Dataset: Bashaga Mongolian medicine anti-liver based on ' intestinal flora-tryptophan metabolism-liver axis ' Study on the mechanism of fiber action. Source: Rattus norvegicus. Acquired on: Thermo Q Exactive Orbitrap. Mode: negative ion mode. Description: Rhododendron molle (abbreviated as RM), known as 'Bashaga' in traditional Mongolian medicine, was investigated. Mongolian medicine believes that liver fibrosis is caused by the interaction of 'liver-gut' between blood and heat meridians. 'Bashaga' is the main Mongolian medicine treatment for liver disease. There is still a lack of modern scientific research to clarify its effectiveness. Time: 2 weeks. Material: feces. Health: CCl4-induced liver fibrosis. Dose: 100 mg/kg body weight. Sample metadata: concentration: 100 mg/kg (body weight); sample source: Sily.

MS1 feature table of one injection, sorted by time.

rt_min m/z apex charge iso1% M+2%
11.92 509.2936 8.0e4 - - -
11.92 180.9993 7.8e4 - - -
11.92 537.3251 7.6e4 - - -
11.92 194.9049 7.0e4 - - -
11.92 643.5258 6.8e4 - - -
11.92 262.9500 6.5e4 - - -
11.92 211.8819 3.8e4 - - -
11.92 563.5034 3.5e4 - - -
11.92 553.3190 3.5e4 - - -
11.92 220.8722 3.3e4 - - -
11.92 165.0144 3.1e4 - - -
11.96 248.9213 2.2e5 - - -
11.96 146.9587 1.2e5 - - -
11.96 382.3322 1.1e5 - - -
11.96 259.9499 1.0e5 - - -
11.96 204.9312 9.7e4 - - -
11.96 159.8856 9.3e4 - - -
11.96 146.9264 8.5e4 - - -
11.96 167.9306 8.1e4 - - -
11.96 231.9310 7.7e4 - - -
11.96 221.8741 6.7e4 - - -
11.96 247.9414 6.4e4 - - -
12.00 521.2574 4.4e5 1 36 -
12.00 591.4623 4.3e5 - - -
12.00 137.0092 3.3e5 - - -
12.00 328.0517 2.3e5 - - -
12.00 133.9223 2.0e5 - - -
12.00 118.9255 1.8e5 - - -
12.00 654.4579 1.5e5 - - -
12.00 129.0180 1.5e5 - - -
12.00 631.5253 1.3e5 - - -
12.00 193.0860 1.2e5 - - -
12.00 146.9599 9.5e4 - - -
12.00 216.9439 8.8e4 - - -
12.00 202.9281 8.6e4 - - -
12.00 552.8974 7.9e4 - - -
12.00 463.1594 7.9e4 - - -
12.00 445.3286 7.7e4 - - -
12.00 115.9248 7.4e4 - - -
12.00 153.0043 6.4e4 - - -
12.00 557.4562 6.2e4 - - -
12.00 537.8728 3.4e4 - - -
12.03 439.3787 2.7e5 1 25 -
12.03 115.9236 2.4e5 - - -
12.03 356.0469 1.9e5 - - -
12.03 182.9184 1.8e5 - - -
12.03 400.1473 1.0e5 - - -
12.03 184.9138 8.6e4 - - -
12.03 161.8837 7.4e4 - - -
12.03 265.9447 6.4e4 - - -
12.03 109.9982 6.3e4 - - -
12.03 136.0252 6.1e4 - - -
12.03 106.0396 5.9e4 - - -
12.03 279.0090 5.9e4 - - -
12.03 570.5086 5.6e4 - - -
12.07 163.0251 5.4e4 - - -
12.07 228.9040 5.0e4 - - -
12.07 527.3390 4.8e4 - - -
12.07 764.8999 4.4e4 - - -
12.10 779.5617 1.2e5 - - -
12.10 334.9744 7.8e4 - - -
12.10 145.9176 4.6e4 - - -
12.10 762.5704 4.5e4 - - -
12.10 224.8027 4.3e4 - - -
12.14 593.4777 2.0e5 1 43 -
12.14 219.9462 8.8e4 - - -
12.14 457.3683 8.5e4 - - -
12.18 237.0610 3.3e4 - - -
12.21 517.0564 1.8e5 - - -
12.21 515.0594 1.5e5 - - -
12.21 369.1734 1.4e5 - - -
12.21 762.5354 7.7e4 1 48 -
12.21 519.0534 7.6e4 - - -
12.21 509.2935 6.1e4 - - -
12.21 745.5446 5.5e4 - - -
12.21 655.4600 4.7e4 - - -
12.21 676.4383 3.7e4 - - -
12.21 467.3195 3.4e4 - - -
12.21 868.3759 2.9e4 - - -
12.25 511.3091 5.2e5 1 33 -
12.25 309.1739 2.4e5 1 15 -
12.25 407.1889 1.4e5 - - -
12.25 596.2866 1.1e5 1 27 -
12.25 408.1914 6.5e4 - - -
12.25 214.9281 5.0e4 - - -
12.25 270.7780 4.6e4 - - -
12.28 118.9255 7.9e4 - - -
12.28 557.3146 5.1e4 - - -
12.32 141.9225 3.6e5 - - -
12.32 614.9518 8.7e4 - - -
12.32 149.9856 3.3e4 - - -
12.35 397.3318 4.8e5 1 31 -
12.35 497.2572 1.7e5 1 36 -
12.35 904.8533 1.7e5 1 35 95
12.35 908.8474 1.2e5 - - -
12.35 902.8563 1.1e5 - - -
12.35 643.5261 8.6e4 - - -
12.35 611.8880 7.6e4 - - -
12.35 910.8451 5.8e4 - - -
12.35 633.5054 4.4e4 - - -
12.35 227.8297 3.1e4 - - -
12.35 521.3296 3.1e4 - - -
12.39 243.9118 8.5e4 - - -
12.39 383.1896 7.9e4 - - -
12.39 240.9016 6.5e4 - - -
12.39 360.7143 5.7e4 - - -
12.39 303.8833 5.6e4 - - -
12.39 133.9983 4.1e4 - - -
12.39 507.4414 3.8e4 - - -
12.39 136.0139 3.7e4 - - -
12.39 708.9378 3.7e4 - - -
12.39 564.2602 3.5e4 - - -
12.39 243.8822 3.1e4 - - -
12.43 575.4637 1.9e5 1 37 -
12.43 241.8985 1.7e5 - - -
12.43 423.3477 9.6e4 - - -
12.43 521.2576 7.0e4 - - -
12.43 211.8819 6.1e4 - - -
12.43 131.0350 5.0e4 - - -
12.43 171.9094 4.6e4 - - -
12.43 232.8803 4.2e4 - - -
12.43 748.5215 4.1e4 - - -
12.43 223.8717 4.0e4 - - -
12.43 730.8127 3.7e4 - - -
12.46 419.9518 4.0e4 - - -
12.50 341.2694 1.9e5 - - -
12.50 790.7892 3.9e4 - - -
12.50 890.8554 3.7e4 - - -
12.50 147.0188 3.1e4 - - -
12.50 123.9008 2.9e4 - - -
12.53 532.9249 5.3e5 1 7 28
12.53 200.9536 6.2e4 - - -
12.53 888.8570 5.8e4 - - -
12.53 698.9094 5.4e4 - - -
12.53 363.9870 3.9e4 - - -
12.53 266.0432 3.0e4 - - -
12.57 366.9395 2.8e5 1 6 38
12.57 558.9241 1.7e5 - - -
12.57 148.0141 4.5e4 - - -
12.57 362.7140 3.5e4 - - -
12.61 220.9479 3.3e5 - - -
12.61 390.9035 7.8e4 - - -
12.61 150.9904 7.3e4 - - -
12.61 560.8580 6.8e4 - - -
12.61 164.0091 6.3e4 - - -
12.61 158.0348 4.4e4 - - -
12.61 245.0214 4.0e4 - - -
12.61 186.0298 3.8e4 - - -
12.64 150.9966 4.0e5 1 13 -
12.64 196.0255 2.8e5 - - -
12.64 107.9548 1.3e5 - - -
12.64 132.0190 1.2e5 - - -
12.64 144.0191 1.2e5 - - -
12.64 118.0033 1.1e5 - - -
12.64 187.0252 1.1e5 - - -
12.64 171.0301 1.0e5 - - -
12.64 121.0030 9.2e4 - - -
12.64 146.0348 8.2e4 - - -
12.64 175.0251 7.3e4 - - -
12.64 560.9207 7.1e4 - - -
12.64 190.9371 6.8e4 - - -
12.64 305.9260 6.5e4 - - -
12.64 169.9985 5.8e4 - - -
12.64 149.9756 5.6e4 - - -
12.64 149.9870 5.2e4 - - -
12.64 223.0253 5.1e4 - - -
12.64 172.0142 3.7e4 - - -
12.64 126.9692 3.5e4 - - -
12.64 201.0410 3.2e4 - - -
12.64 207.9139 3.0e4 - - -
12.68 161.0093 4.8e5 1 8 -
12.68 226.9086 1.9e5 - - -
12.68 218.9053 1.6e5 - - -
12.68 525.3250 1.5e5 - - -
12.68 140.0242 1.1e5 - - -
12.68 382.2206 9.9e4 - - -
12.68 109.9982 6.7e4 - - -
12.68 211.0254 6.4e4 - - -
12.68 479.1543 6.1e4 - - -
12.68 505.2624 5.6e4 - - -
12.68 397.1685 5.0e4 - - -
12.68 487.8725 4.2e4 - - -
12.68 134.0347 3.2e4 - - -
12.71 395.1891 2.2e5 - - -
12.71 184.9138 8.2e4 - - -
12.71 176.0454 5.8e4 - - -
12.71 122.0315 5.6e4 - - -
12.71 136.9690 5.2e4 - - -
12.71 439.3212 5.1e4 - - -
12.71 115.9532 4.8e4 - - -
12.75 589.4791 2.3e5 1 42 -
12.75 449.3630 1.9e5 1 34 -
12.75 118.9254 9.5e4 - - -
12.75 497.2569 7.9e4 - - -
12.75 243.9946 6.5e4 - - -
12.75 587.4999 4.1e4 - - -
12.75 687.3920 4.0e4 - - -
12.75 671.5249 4.0e4 - - -
12.79 199.0253 1.0e5 - - -
12.79 107.0236 8.2e4 - - -
